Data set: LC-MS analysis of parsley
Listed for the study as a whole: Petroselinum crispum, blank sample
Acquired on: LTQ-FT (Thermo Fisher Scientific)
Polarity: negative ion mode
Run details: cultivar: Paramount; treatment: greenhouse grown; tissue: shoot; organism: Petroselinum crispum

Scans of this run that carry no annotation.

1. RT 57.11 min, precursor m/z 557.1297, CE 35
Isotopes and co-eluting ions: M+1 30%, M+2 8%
Mass;Abundance
513.1446;88
514.3262;381
515.1862;1000

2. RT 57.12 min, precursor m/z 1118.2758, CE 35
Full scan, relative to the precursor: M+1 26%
Mass;Abundance
599.7588;1000

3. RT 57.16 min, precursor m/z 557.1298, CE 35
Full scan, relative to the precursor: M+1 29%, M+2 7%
Mass;Abundance
471.1528;33
513.1174;1000

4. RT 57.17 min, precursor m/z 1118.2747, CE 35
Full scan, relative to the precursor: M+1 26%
Mass;Abundance
989.7151;304
1075.3301;569
1077.9003;257
1099.4331;1000

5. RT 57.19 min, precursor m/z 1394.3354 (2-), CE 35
Mass;Abundance
545.3438;1000

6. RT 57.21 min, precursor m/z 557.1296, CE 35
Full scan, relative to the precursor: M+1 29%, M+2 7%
Mass;Abundance
471.2099;32
513.1274;1000

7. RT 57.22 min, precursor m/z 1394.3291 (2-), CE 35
Mass;Abundance
564.4460;1000

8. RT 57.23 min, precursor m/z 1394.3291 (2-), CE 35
Mass;Abundance
847.4197;1000

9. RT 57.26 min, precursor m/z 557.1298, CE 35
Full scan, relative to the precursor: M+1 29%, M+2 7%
Mass;Abundance
471.2902;33
513.2318;1000

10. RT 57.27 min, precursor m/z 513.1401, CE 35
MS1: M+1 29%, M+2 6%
Mass;Abundance
163.0159;411
325.2372;53
349.2379;1000
367.1347;31
469.2097;351

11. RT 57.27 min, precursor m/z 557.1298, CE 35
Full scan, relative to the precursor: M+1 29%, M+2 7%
Mass;Abundance
513.1248;1000
514.1978;37

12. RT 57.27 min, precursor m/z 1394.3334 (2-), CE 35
Mass;Abundance
829.4816;1000
881.1055;582
1263.5844;680
1349.1127;385
